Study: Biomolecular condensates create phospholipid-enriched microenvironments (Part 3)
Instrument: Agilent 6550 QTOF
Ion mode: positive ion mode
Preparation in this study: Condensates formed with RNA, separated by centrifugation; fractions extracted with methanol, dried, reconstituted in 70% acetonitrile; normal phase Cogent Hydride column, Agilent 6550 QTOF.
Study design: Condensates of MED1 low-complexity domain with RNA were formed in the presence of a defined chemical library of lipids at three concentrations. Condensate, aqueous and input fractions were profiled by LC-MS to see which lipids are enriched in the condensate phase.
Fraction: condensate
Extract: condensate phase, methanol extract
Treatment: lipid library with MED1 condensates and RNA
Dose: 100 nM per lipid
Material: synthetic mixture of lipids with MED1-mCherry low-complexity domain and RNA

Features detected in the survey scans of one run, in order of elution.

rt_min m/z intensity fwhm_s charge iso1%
25.45 372.257 6.5e3 15 - -
25.45 280.246 3.2e3 12 - -
25.45 462.115 3.1e3 15 - -
25.45 260.154 3.0e3 6 - -
25.45 317.207 2.8e3 19 - -
25.45 339.298 2.5e3 15 - -
25.47 292.275 4.3e3 17 - -
25.47 747.479 3.6e3 22 - -
25.47 180.108 3.2e3 17 - -
25.47 323.296 2.8e3 14 - -
25.47 196.104 2.5e3 8 - -
25.47 286.274 2.2e3 11 - -
25.48 143.080 3.2e3 12 - -
25.48 421.331 2.8e3 6 - -
25.48 256.125 2.8e3 12 - -
25.48 159.067 2.3e3 11 - -
25.50 255.192 5.5e3 25 - -
25.50 251.125 4.5e3 10 - -
25.50 214.150 2.7e3 19 - -
25.50 341.311 2.6e3 9 - -
25.50 705.065 2.6e3 5 - -
25.52 367.051 1.4e4 19 - -
25.52 171.103 1.0e4 17 - -
25.52 313.210 7.2e3 6 - -
25.52 349.307 7.0e3 23 - -
25.52 193.122 6.7e3 22 - -
25.52 179.106 5.6e3 28 - -
25.52 385.131 4.4e3 23 - -
25.52 405.007 4.0e3 10 - -
25.52 85.064 3.9e3 21 - -
25.52 299.259 3.3e3 22 - -
25.52 327.297 3.2e3 21 - -
25.52 168.138 3.1e3 19 - -
25.52 286.236 2.6e3 13 - -
25.52 391.287 2.5e3 18 - -
25.52 107.083 2.2e3 10 - -
25.53 353.035 1.6e4 21 - -
25.53 187.071 1.1e4 14 - -
25.53 173.090 7.6e3 27 - -
25.53 195.173 5.7e3 31 - -
25.53 259.166 5.3e3 7 - -
25.53 382.242 5.1e3 27 - -
25.53 275.171 5.1e3 5 - -
25.53 297.239 4.7e3 7 - -
25.53 425.299 4.6e3 25 - -
25.53 357.203 4.1e3 24 - -
25.53 199.133 3.8e3 16 - -
25.53 218.140 3.5e3 14 - -
25.53 201.147 3.3e3 20 - -
25.53 246.176 3.0e3 11 - -
25.53 191.177 2.3e3 6 - -
25.55 191.104 9.7e3 45 - -
25.55 411.285 6.8e3 35 - -
25.55 309.284 6.3e3 29 - -
25.55 189.088 6.1e3 15 - -
25.55 341.278 3.6e3 16 - -
25.55 217.082 3.6e3 18 - -
25.55 97.064 3.4e3 17 - -
25.55 373.178 3.2e3 21 - -
25.55 189.126 2.5e3 9 - -
25.57 201.086 1.1e4 15 - -
25.57 401.210 4.9e3 24 - -
25.57 233.156 4.6e3 7 - -
25.57 410.998 4.2e3 20 - -
25.57 197.117 3.6e3 6 - -
25.57 129.062 3.5e3 16 - -
25.57 246.171 3.3e3 7 - -
25.57 357.273 3.0e3 19 - -
25.57 319.161 2.9e3 8 - -
25.58 343.223 5.0e4 20 1 21
25.58 461.358 2.1e4 33 1 28
25.58 381.238 2.0e4 32 - -
25.58 367.256 1.5e4 41 - -
25.58 149.128 1.4e4 11 - -
25.58 226.187 5.6e3 10 - -
25.58 363.320 5.5e3 21 - -
25.58 390.991 5.3e3 12 - -
25.58 212.174 4.6e3 11 - -
25.60 184.144 3.8e4 8 - -
25.60 383.025 2.8e4 5 - -
25.60 198.159 2.7e4 15 - -
25.60 136.940 2.6e4 4 - -
25.60 38.961 2.5e4 9 - -
25.60 206.141 2.1e4 5 - -
25.60 337.212 1.5e4 31 - -
25.60 143.116 1.3e4 17 - -
25.60 317.115 1.2e4 10 - -
25.60 289.192 9.7e3 10 - -
25.60 420.980 8.5e3 4 - -
25.60 129.101 8.4e3 17 - -
25.60 242.283 7.3e3 8 - -
25.60 208.085 6.9e3 4 - -
25.60 119.118 6.9e3 6 - -
25.60 130.097 5.2e3 12 - -
25.60 713.072 5.2e3 7 - -
25.60 273.048 4.1e3 8 - -
25.60 347.293 4.1e3 10 - -
25.60 192.109 3.7e3 22 - -
25.60 737.012 3.6e3 4 - -
25.62 369.009 3.3e4 6 1 15
